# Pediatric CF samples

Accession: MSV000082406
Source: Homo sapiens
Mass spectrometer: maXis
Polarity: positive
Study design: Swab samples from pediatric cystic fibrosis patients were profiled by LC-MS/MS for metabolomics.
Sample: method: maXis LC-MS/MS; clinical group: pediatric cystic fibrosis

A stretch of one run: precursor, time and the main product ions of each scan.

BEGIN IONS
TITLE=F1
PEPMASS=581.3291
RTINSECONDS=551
107.082 4
157.132 4
161.098 4
172.035 3
239.080 4
262.977 4
268.145 4
305.139 8
324.324 4
324.656 4
333.200 3
337.277 3
345.658 3
367.324 3
407.209 11
451.196 4
479.260 18
481.291 4
481.358 4
507.242 4
525.271 6
581.327 100
END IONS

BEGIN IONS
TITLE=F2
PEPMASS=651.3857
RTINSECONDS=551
204.988 5
207.005 5
250.993 6
278.990 32
296.999 6
335.055 9
337.104 100
338.104 21
339.111 4
353.061 5
409.127 4
END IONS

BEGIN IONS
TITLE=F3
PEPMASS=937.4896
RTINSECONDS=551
81.068 5
133.087 8
177.110 13
291.158 5
301.244 5
329.246 6
346.009 5
493.255 8
509.384 5
581.331 6
593.328 20
595.343 100
596.347 27
597.342 8
603.314 5
623.340 11
661.233 6
742.493 6
804.519 6
934.668 7
935.586 7
935.645 6
END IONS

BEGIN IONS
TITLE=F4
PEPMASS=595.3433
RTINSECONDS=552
199.127 7
258.040 5
391.205 9
463.196 9
464.194 5
465.215 5
481.201 7
492.264 4
493.267 5
537.218 6
537.268 28
538.269 20
539.281 14
593.330 100
595.345 75
END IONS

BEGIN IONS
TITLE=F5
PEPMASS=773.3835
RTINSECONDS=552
145.100 9
156.147 8
186.132 8
215.125 9
238.145 9
244.982 11
280.228 7
315.103 7
337.104 13
346.802 8
359.206 10
365.130 9
373.213 8
449.204 7
487.173 8
543.537 7
545.358 13
717.316 13
755.566 8
770.515 9
771.552 8
773.382 100
END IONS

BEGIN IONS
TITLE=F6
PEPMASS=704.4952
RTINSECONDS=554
138.091 34
151.096 10
156.102 14
226.167 9
319.222 11
351.070 34
352.077 13
365.133 100
366.143 26
369.082 13
384.398 11
493.280 13
511.290 11
540.459 56
541.460 36
542.434 47
543.450 14
544.442 9
701.428 37
701.515 15
702.430 25
702.527 10
END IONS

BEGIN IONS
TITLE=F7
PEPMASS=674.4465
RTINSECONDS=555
95.085 11
131.011 11
249.073 21
251.124 16
277.063 28
279.119 24
293.064 12
295.079 14
303.130 10
305.064 100
306.068 26
323.072 84
324.076 23
333.133 34
351.141 27
365.132 35
379.136 57
380.145 20
407.202 76
408.198 14
435.200 28
671.449 18
END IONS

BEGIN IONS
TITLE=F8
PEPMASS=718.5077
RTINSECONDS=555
117.092 10
157.121 8
175.127 8
233.169 19
273.194 11
337.100 12
365.049 9
365.136 9
377.328 9
389.248 13
465.352 8
512.347 9
542.440 12
556.456 100
557.459 16
558.465 12
597.326 8
671.449 9
679.459 9
701.500 16
715.468 8
716.493 14
END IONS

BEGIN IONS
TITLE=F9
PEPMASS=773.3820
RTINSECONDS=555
115.077 8
118.125 13
128.156 8
167.146 7
184.076 10
191.068 8
270.227 8
333.203 8
365.138 14
403.211 8
445.306 8
487.374 8
505.327 9
607.454 8
610.513 8
699.333 13
717.308 10
718.337 10
769.506 12
770.515 13
771.541 14
773.385 100
END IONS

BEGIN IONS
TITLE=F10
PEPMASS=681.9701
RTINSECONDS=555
87.043 5
203.126 6
337.102 33
338.108 10
365.134 66
366.141 16
367.139 5
679.400 100
680.403 53
END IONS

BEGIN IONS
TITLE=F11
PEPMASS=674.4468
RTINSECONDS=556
117.094 12
163.071 12
205.085 15
223.063 13
249.076 11
251.125 10
277.071 25
279.117 19
295.079 11
305.065 100
323.073 85
324.077 41
337.104 22
339.074 14
351.143 10
379.135 52
380.145 20
407.210 33
435.200 30
435.452 11
509.275 10
657.489 12
END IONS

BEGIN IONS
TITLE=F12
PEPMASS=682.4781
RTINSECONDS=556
115.072 5
157.122 10
175.130 8
177.146 5
197.002 6
203.128 8
229.138 7
253.066 7
261.172 9
271.076 6
289.095 14
337.106 28
338.105 5
341.197 6
365.136 64
366.137 20
383.236 5
401.222 5
509.397 4
679.403 100
680.408 57
680.536 7
END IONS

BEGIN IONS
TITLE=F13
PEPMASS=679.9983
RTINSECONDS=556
87.042 6
203.125 10
226.954 6
233.172 4
337.107 39
338.101 10
365.134 100
366.143 20
367.139 6
505.356 4
677.378 6
678.372 5
678.416 5
END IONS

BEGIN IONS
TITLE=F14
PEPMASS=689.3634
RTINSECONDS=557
197.009 10
198.012 7
215.017 24
233.027 8
233.090 8
235.033 7
405.259 7
423.198 11
425.219 7
479.259 78
480.265 15
481.265 12
497.259 20
498.282 9
510.453 10
528.448 7
686.473 7
686.504 9
687.423 31
687.469 26
687.507 18
689.361 100
END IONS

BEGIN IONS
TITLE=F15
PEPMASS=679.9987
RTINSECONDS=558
87.040 4
157.118 5
203.128 8
279.179 5
337.101 55
338.101 16
365.134 100
366.140 22
366.293 5
367.137 8
371.240 5
395.258 4
438.385 4
509.404 6
587.412 4
664.619 6
END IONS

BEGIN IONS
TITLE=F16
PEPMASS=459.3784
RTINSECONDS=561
79.054 66
95.083 43
105.080 43
109.100 43
121.100 81
133.104 46
143.084 43
147.120 49
159.121 43
161.134 47
163.073 62
171.111 49
173.131 62
175.148 66
211.165 40
215.177 52
235.185 44
241.151 42
259.199 44
261.181 51
457.300 100
457.332 89
END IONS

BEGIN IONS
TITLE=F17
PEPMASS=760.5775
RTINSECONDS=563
89.062 5
117.068 7
143.112 5
184.073 100
185.074 7
231.206 6
239.146 6
243.211 9
260.235 20
278.245 5
459.327 9
542.489 10
560.501 7
566.468 6
584.485 12
602.493 7
722.553 7
745.538 5
757.514 17
758.022 14
758.535 17
758.996 5
END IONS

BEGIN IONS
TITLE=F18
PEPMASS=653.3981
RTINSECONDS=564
90.973 10
157.149 11
171.137 9
175.137 9
227.128 14
241.172 14
261.108 13
293.273 11
337.103 100
338.104 36
339.108 23
383.211 13
438.280 10
463.333 9
485.375 10
585.407 89
586.412 31
587.417 14
607.396 20
650.436 11
651.349 12
651.401 16
END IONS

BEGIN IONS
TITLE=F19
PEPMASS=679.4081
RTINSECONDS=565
94.030 9
133.101 9
183.138 9
191.171 11
223.134 9
233.077 9
239.156 9
260.161 10
267.124 9
303.055 12
321.054 22
337.103 38
338.104 10
365.133 100
366.137 23
407.392 9
477.347 10
577.321 11
623.340 18
675.533 9
677.389 49
677.481 10
END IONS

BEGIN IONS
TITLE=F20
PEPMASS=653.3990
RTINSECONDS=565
107.089 5
264.276 6
271.166 5
292.192 4
303.225 5
311.294 42
312.294 16
335.183 5
337.102 100
338.101 8
397.302 5
438.267 5
446.237 4
585.414 36
586.411 16
595.302 4
607.397 11
650.402 6
650.483 5
651.392 5
651.446 7
651.497 10
END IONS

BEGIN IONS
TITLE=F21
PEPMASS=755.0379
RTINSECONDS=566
117.089 86
157.123 25
166.125 21
175.132 91
215.149 23
233.174 100
234.175 22
273.185 31
291.219 73
302.207 23
349.260 27
367.268 34
389.247 30
407.301 39
447.292 36
483.355 24
505.329 29
563.373 28
621.414 51
679.452 39
752.561 30
755.044 29
END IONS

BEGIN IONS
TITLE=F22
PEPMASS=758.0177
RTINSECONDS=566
157.104 17
175.133 21
184.072 85
186.124 32
215.145 38
233.174 23
365.127 11
389.249 22
390.257 11
447.286 13
448.297 12
505.335 25
506.328 12
560.510 18
563.376 32
621.415 17
679.460 22
722.548 15
722.578 15
755.516 20
755.554 19
758.016 100
END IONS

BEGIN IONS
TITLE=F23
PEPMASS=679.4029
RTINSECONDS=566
95.086 6
133.091 6
295.085 5
329.152 5
332.201 6
337.104 23
338.109 8
365.134 100
365.234 6
365.349 6
366.144 21
379.248 6
383.234 8
384.374 6
393.203 6
423.205 5
493.206 8
549.264 8
676.368 13
677.382 24
677.455 15
679.406 64
END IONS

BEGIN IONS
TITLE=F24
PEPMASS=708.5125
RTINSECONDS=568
159.141 5
203.127 8
233.169 6
319.209 5
365.131 23
377.326 4
435.295 5
649.315 6
705.379 100
705.460 14
706.383 50
708.510 5
END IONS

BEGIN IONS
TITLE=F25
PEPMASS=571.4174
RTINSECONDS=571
79.055 7
119.088 6
126.101 4
137.132 5
148.126 5
149.057 5
154.122 5
165.122 6
175.109 7
215.132 6
268.264 5
279.157 4
287.190 5
295.117 5
312.305 5
337.112 8
344.227 7
369.343 4
478.536 4
555.361 5
569.432 8
571.418 100
END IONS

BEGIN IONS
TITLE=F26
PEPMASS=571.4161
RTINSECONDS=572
93.071 7
109.101 6
141.154 6
145.103 8
153.053 12
156.100 8
178.913 8
188.118 8
220.164 6
236.207 7
255.159 8
261.108 11
311.291 7
317.170 9
338.099 6
365.136 12
402.934 6
425.309 7
522.560 6
568.434 10
569.436 13
571.413 100
END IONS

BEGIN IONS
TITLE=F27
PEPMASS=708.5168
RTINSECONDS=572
133.085 19
137.105 13
167.143 22
175.088 13
203.059 16
279.180 25
279.716 17
309.282 19
337.108 16
337.153 13
365.135 100
366.139 15
391.228 21
466.241 14
475.293 13
525.437 19
563.360 26
599.459 14
705.386 27
705.441 16
705.487 14
706.384 24
END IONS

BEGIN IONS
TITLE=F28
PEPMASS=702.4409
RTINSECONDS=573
177.019 8
223.023 17
239.017 6
249.003 22
251.018 5
267.010 20
276.995 4
295.007 100
296.011 11
313.017 53
314.021 11
315.022 4
351.068 6
369.078 21
370.084 4
425.142 15
481.203 5
END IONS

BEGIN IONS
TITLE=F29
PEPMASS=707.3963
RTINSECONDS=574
195.125 2
249.003 2
250.006 2
295.007 5
296.008 2
311.291 2
313.012 2
315.026 2
333.033 4
337.102 2
365.135 14
366.139 4
476.187 2
577.250 6
578.247 2
605.321 2
607.343 2
651.334 19
652.339 4
705.379 2
705.498 3
707.396 100
END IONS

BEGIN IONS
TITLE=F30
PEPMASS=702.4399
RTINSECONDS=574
177.017 4
221.011 7
223.023 21
249.004 10
267.011 17
276.999 6
295.007 100
296.014 10
297.013 4
313.018 62
314.021 13
315.023 5
351.067 8
369.079 18
425.140 13
481.203 6
702.443 7
END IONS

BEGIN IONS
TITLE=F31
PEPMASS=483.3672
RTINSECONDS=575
137.095 4
142.075 5
161.056 6
184.125 6
187.042 5
195.064 5
203.115 5
217.192 6
223.141 4
299.234 5
313.300 7
356.119 6
387.277 5
397.302 4
480.354 7
481.373 26
483.370 100
END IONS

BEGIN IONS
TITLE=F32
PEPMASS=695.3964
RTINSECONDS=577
150.999 4
169.122 3
273.224 3
293.144 4
311.292 3
313.278 3
343.260 2
345.140 3
415.233 3
419.192 2
483.372 3
493.270 3
509.182 3
521.274 5
593.331 8
621.324 10
639.337 3
676.888 3
692.458 2
693.381 4
693.455 8
695.400 100
END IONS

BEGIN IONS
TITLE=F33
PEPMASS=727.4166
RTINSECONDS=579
121.105 5
133.097 7
187.142 5
295.005 7
313.012 9
323.072 9
339.340 5
423.359 5
425.142 8
433.261 7
562.354 5
599.423 7
653.352 5
671.348 20
723.386 8
724.367 14
724.407 11
724.454 5
725.402 12
725.454 6
725.550 8
727.417 100
END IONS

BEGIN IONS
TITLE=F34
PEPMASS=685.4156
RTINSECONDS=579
177.022 8
207.032 11
221.002 8
223.021 18
225.045 8
233.075 14
248.999 10
251.017 18
267.015 15
295.009 44
297.021 100
298.021 11
305.065 10
313.018 32
315.035 87
316.040 12
337.100 9
371.098 8
427.157 16
429.244 8
433.263 9
683.498 11
END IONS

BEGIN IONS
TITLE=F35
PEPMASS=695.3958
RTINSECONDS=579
114.067 5
119.090 6
171.098 5
173.117 5
227.125 16
250.258 5
251.122 11
297.166 5
319.191 5
399.241 7
489.356 6
505.359 5
521.266 6
593.325 12
621.318 7
634.566 5
639.326 8
692.474 5
693.379 7
693.467 16
693.565 7
695.398 100
END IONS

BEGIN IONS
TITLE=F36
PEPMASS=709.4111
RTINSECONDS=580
297.022 1
365.135 3
577.261 2
579.280 5
651.336 6
652.333 2
653.348 11
654.350 3
707.397 33
709.411 100
END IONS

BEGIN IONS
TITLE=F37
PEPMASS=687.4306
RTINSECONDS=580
175.133 5
179.035 5
189.111 6
205.011 5
207.031 9
211.023 13
223.025 5
225.037 29
251.014 10
255.017 9
269.029 7
273.021 5
279.017 12
283.007 6
295.010 9
297.023 100
298.025 17
301.017 12
313.019 10
315.032 75
316.038 10
357.079 6
END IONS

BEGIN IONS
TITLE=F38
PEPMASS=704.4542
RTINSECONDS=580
223.021 6
225.039 14
249.001 12
251.019 7
267.011 15
269.030 6
295.008 30
297.023 92
298.027 19
313.018 19
315.034 100
316.038 12
323.072 5
333.043 7
365.131 5
369.078 9
371.095 18
379.139 8
427.157 13
483.221 5
651.333 7
701.456 6
END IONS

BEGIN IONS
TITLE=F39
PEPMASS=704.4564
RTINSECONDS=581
223.021 8
225.037 14
249.003 10
251.017 6
267.014 5
269.027 8
295.008 21
297.023 100
298.028 14
313.020 11
315.033 88
316.037 10
323.078 4
333.045 5
337.104 4
353.086 5
365.134 6
369.079 4
371.095 22
427.156 17
651.333 12
END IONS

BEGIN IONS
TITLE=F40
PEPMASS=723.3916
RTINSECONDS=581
240.088 1
296.154 1
323.060 1
333.025 1
337.021 1
337.108 3
365.198 1
423.203 1
424.204 2
537.190 1
555.199 1
593.264 1
599.439 1
611.266 4
612.269 3
665.353 1
667.329 13
668.330 5
669.332 1
721.410 3
721.493 1
723.391 100
END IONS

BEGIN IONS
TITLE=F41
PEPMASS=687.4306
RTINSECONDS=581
177.017 6
179.034 18
207.029 18
211.022 9
225.038 21
229.033 13
241.042 5
249.001 14
251.015 7
255.011 11
269.028 26
279.012 11
283.010 6
295.014 11
297.023 96
298.030 23
315.035 100
316.038 22
333.050 7
371.093 18
685.459 9
685.511 8
END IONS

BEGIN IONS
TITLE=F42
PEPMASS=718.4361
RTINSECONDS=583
236.999 12
239.089 26
255.007 15
264.996 12
267.082 20
283.012 14
293.068 12
295.153 26
311.001 24
311.074 13
323.148 40
325.195 15
329.014 12
367.137 36
393.297 12
395.133 20
395.205 11
397.219 30
423.199 100
497.272 28
525.270 25
715.482 13
END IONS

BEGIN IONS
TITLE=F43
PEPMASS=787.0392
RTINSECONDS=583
117.094 10
157.121 8
175.133 18
186.126 10
215.144 15
273.187 8
389.249 15
393.295 100
394.303 43
413.265 56
414.268 30
447.294 17
448.292 10
505.333 11
563.377 22
621.417 14
679.459 8
737.496 9
784.053 18
784.566 20
785.061 8
787.040 58
END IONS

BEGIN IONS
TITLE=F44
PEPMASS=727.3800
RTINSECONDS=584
337.103 100
338.102 16
413.263 4
723.386 11
724.394 13
725.394 5
END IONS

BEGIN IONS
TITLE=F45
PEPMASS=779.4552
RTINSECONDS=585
87.043 11
115.076 17
117.093 39
157.118 15
175.132 56
233.173 39
234.176 14
291.217 12
367.269 15
389.247 8
391.275 14
393.294 11
407.304 10
413.262 21
425.308 17
447.289 18
465.351 10
505.333 10
563.383 16
596.441 7
621.417 15
779.454 100
END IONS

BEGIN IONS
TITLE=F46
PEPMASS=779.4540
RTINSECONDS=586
115.074 28
117.092 40
157.123 22
175.133 52
233.173 24
234.180 9
291.215 12
349.256 14
367.264 13
391.284 8
407.303 12
413.263 12
414.266 9
425.309 13
447.296 14
505.329 13
563.378 10
616.466 9
621.420 10
679.457 8
737.502 10
779.453 100
END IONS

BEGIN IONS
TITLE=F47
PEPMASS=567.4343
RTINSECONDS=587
110.060 8
121.066 9
177.010 7
193.120 10
202.123 43
203.125 6
220.133 21
221.117 9
224.159 7
230.120 20
231.122 9
246.162 7
248.128 100
249.132 24
266.140 74
267.137 13
282.280 7
283.168 7
337.096 7
457.343 7
565.354 7
565.411 9
END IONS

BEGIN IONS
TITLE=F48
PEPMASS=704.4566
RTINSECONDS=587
207.027 7
225.040 10
251.018 14
269.029 13
297.022 98
298.032 10
311.297 4
313.015 6
315.034 100
316.036 22
337.104 22
353.091 6
365.133 31
371.095 20
372.098 5
427.163 10
701.459 8
END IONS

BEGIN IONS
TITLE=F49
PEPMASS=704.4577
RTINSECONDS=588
85.102 8
195.133 11
225.046 9
227.126 14
269.022 16
279.233 10
297.021 87
311.288 10
313.017 22
315.033 100
316.034 22
337.102 35
365.133 69
366.136 12
371.092 28
415.229 10
430.239 9
497.383 9
561.403 8
701.521 16
702.464 13
702.527 9
END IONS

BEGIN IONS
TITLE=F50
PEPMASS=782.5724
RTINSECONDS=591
117.090 57
157.122 16
173.110 16
175.131 21
184.072 46
214.134 16
233.176 65
251.180 24
289.196 17
291.215 25
302.204 15
309.228 16
337.103 38
349.255 17
387.257 15
389.258 16
737.510 31
779.455 100
780.454 40
780.535 18
780.622 19
782.569 22
END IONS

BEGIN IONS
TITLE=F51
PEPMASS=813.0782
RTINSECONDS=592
117.090 21
157.121 19
159.138 17
175.132 100
186.131 18
191.128 13
215.141 14
233.172 86
251.182 22
273.183 24
291.214 42
349.254 22
357.773 24
389.247 34
425.314 18
447.289 28
465.343 16
679.462 20
735.490 14
810.610 21
811.542 21
813.087 27
END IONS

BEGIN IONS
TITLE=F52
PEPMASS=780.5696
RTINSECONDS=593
115.076 36
117.089 88
157.121 60
173.119 39
175.136 55
177.111 34
184.074 30
186.129 32
214.134 37
233.172 100
273.202 26
337.107 48
337.150 30
350.264 31
365.138 50
369.760 30
447.290 30
563.377 46
777.507 34
778.577 44
778.636 28
780.570 30
END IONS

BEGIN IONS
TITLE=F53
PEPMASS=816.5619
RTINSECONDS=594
117.092 95
157.121 89
175.131 55
186.126 81
233.172 78
273.183 26
291.211 32
302.707 30
389.247 56
447.289 33
505.333 47
563.377 41
564.381 37
679.460 45
737.501 34
795.552 50
812.599 24
813.071 55
813.571 26
814.083 41
814.600 38
816.558 100
END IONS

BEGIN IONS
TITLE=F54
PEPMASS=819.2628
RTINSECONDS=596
117.092 7
157.124 10
175.130 11
233.174 8
365.134 11
407.300 8
409.076 9
447.295 6
465.142 10
483.143 7
505.320 7
539.207 10
595.268 9
596.279 8
621.414 11
815.558 89
816.059 100
816.564 88
816.631 6
817.068 20
817.573 14
817.623 9
END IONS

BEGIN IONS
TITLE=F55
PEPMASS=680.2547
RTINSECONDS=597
337.104 45
338.103 12
365.136 100
366.141 26
367.140 4
677.471 11
678.465 4
678.495 5
END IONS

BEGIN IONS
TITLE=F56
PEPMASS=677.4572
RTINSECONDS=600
133.101 4
337.103 45
365.134 100
366.139 11
675.461 4
677.456 33
END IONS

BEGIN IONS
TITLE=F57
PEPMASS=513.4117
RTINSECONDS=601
94.062 4
102.057 4
119.087 6
122.104 4
127.073 7
149.133 5
151.104 5
163.145 4
180.109 4
184.889 4
203.185 6
209.127 5
225.134 4
259.123 4
264.240 4
288.171 4
348.289 4
377.302 6
421.345 4
444.302 4
511.381 7
513.411 100
END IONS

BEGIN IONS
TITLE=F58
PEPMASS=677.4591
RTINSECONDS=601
337.104 50
338.102 7
365.133 100
366.138 12
367.147 4
677.460 29
END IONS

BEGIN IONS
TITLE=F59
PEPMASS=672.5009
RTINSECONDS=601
83.063 32
125.094 54
189.113 33
227.126 80
239.097 30
239.242 36
250.282 39
257.105 31
271.112 33
291.045 43
323.189 33
399.234 100
400.242 36
405.342 41
411.351 36
442.329 34
483.360 52
601.446 58
637.460 56
669.477 40
669.526 37
670.502 37
END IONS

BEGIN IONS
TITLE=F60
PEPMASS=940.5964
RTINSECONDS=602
103.073 28
149.060 22
155.087 23
221.143 36
261.215 37
277.181 21
413.263 20
502.369 20
515.411 21
517.373 21
528.296 21
529.327 21
579.242 23
593.259 26
595.396 20
622.262 21
639.123 23
936.530 42
936.685 35
937.533 52
938.663 22
940.599 100
END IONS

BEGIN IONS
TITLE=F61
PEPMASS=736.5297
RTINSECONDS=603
89.062 11
97.066 12
118.971 9
121.100 11
123.043 10
135.115 9
141.088 10
149.137 10
173.124 9
267.174 16
321.244 9
323.300 9
337.097 15
338.113 11
421.355 10
427.244 10
538.356 10
579.843 9
617.450 9
671.485 9
733.462 12
736.529 100
END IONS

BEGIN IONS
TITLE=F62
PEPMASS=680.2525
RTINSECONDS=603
337.105 44
338.107 5
365.134 100
366.139 29
367.142 5
677.461 10
678.458 5
END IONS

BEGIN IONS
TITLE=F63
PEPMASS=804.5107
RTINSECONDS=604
145.068 10
175.134 10
297.022 10
313.017 14
341.013 100
342.013 16
359.022 43
360.020 9
365.137 14
381.155 10
389.254 8
397.080 20
415.091 27
453.135 10
471.150 32
489.386 15
527.212 26
583.267 14
736.522 13
800.530 10
801.034 16
801.544 13
END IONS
